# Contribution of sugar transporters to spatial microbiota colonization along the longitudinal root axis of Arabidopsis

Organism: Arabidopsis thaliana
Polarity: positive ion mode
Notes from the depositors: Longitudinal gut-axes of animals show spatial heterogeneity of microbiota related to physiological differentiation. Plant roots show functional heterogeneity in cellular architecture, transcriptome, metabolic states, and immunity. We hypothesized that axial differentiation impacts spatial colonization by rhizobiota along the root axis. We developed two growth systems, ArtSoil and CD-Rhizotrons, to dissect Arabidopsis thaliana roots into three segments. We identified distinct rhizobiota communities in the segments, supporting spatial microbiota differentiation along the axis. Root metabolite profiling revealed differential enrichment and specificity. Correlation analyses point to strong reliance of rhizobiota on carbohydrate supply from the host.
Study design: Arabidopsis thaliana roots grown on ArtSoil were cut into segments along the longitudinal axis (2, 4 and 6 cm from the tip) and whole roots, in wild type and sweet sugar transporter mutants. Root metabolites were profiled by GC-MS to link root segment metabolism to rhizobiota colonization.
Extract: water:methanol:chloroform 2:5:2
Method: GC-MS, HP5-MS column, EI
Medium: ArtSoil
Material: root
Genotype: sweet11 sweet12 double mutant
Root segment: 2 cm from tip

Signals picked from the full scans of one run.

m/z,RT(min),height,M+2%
163.0,5.14,2.1e4,13
176.1,5.15,2.2e4,21
171.1,5.16,3.5e5,8
186.1,5.16,2.3e4,9
64.0,5.16,1.1e4,-
155.0,5.16,1.3e4,-
151.0,5.17,1.8e5,8
258.0,5.17,4.6e4,9
204.1,5.17,4.1e4,9
131.0,5.17,3.8e4,-
66.0,5.17,2.7e4,-
192.0,5.17,1.4e4,11
133.0,5.17,1.2e4,-
162.0,5.17,1.1e4,-
138.0,5.17,1.1e4,-
166.0,5.17,1.1e4,7
94.6,5.17,1.0e4,-
117.1,5.28,1.8e4,-
133.0,5.28,1.4e4,-
191.0,5.29,1.6e4,10
85.1,5.29,1.2e4,-
184.0,5.35,2.1e5,4
103.0,5.35,3.3e4,-
143.0,5.35,2.5e4,6
140.0,5.35,1.7e4,-
120.0,5.35,1.3e4,-
214.0,5.36,9.3e4,-
229.1,5.36,3.9e4,-
73.1,5.38,4.8e5,19
200.0,5.38,4.4e5,4
108.0,5.38,5.5e4,-
89.0,5.38,5.2e4,-
199.0,5.38,4.1e4,-
88.1,5.38,3.7e4,-
80.0,5.38,3.1e4,-
81.0,5.38,2.1e4,-
157.0,5.38,1.9e4,-
119.0,5.38,1.8e4,-
177.1,5.38,1.4e4,8
123.0,5.38,1.3e4,-
216.0,5.38,1.3e4,-
125.0,5.38,1.1e4,-
156.0,5.38,1.0e4,-
104.0,5.38,1.5e4,-
147.1,5.40,3.4e5,8
191.1,5.40,4.8e4,11
103.0,5.40,3.2e4,-
66.1,5.40,2.0e4,-
133.0,5.40,1.3e4,-
281.0,5.41,6.4e4,17
263.1,5.41,2.1e4,-
207.0,5.41,1.0e4,12
221.1,5.42,8.4e4,13
126.0,5.47,1.4e4,-
216.0,5.47,1.1e4,-
71.1,5.52,3.9e4,-
85.1,5.52,2.9e4,-
70.1,5.52,1.6e4,-
84.1,5.52,1.2e4,-
142.1,5.52,1.0e4,-
117.0,5.55,1.2e4,-
113.0,5.59,4.4e4,7
281.0,5.64,1.8e4,19
85.1,5.67,1.9e4,-
89.0,5.69,1.2e4,-
104.0,5.69,1.5e4,-
85.1,5.73,1.1e4,-
71.1,5.76,4.4e4,-
70.1,5.76,1.9e4,-
113.1,5.76,1.2e4,-
131.1,5.88,5.3e4,-
152.0,5.95,1.5e5,4
166.1,5.95,2.1e4,-
167.1,5.95,1.8e4,5
207.0,5.97,1.3e5,12
295.1,5.97,3.8e4,18
71.1,6.14,5.8e4,-
85.1,6.14,4.4e4,-
70.1,6.14,1.6e4,-
84.1,6.14,1.5e4,-
113.1,6.14,1.2e4,-
207.0,6.17,2.3e5,13
295.1,6.17,6.8e4,18
191.0,6.17,1.3e4,-
199.1,6.19,7.0e4,4
110.0,6.19,2.5e4,-
71.1,6.21,2.2e4,-
85.1,6.21,1.6e4,-
117.1,6.23,1.3e5,5
66.0,6.23,1.6e4,-
133.0,6.23,1.2e4,-
191.1,6.23,3.6e4,10
190.1,6.23,3.6e4,-
219.1,6.23,1.4e4,13
173.1,6.32,1.9e4,-
177.0,6.38,1.2e4,12
205.1,6.38,1.1e4,-
207.0,6.39,1.0e4,18
201.1,6.46,1.1e4,8
201.1,6.63,4.6e4,6
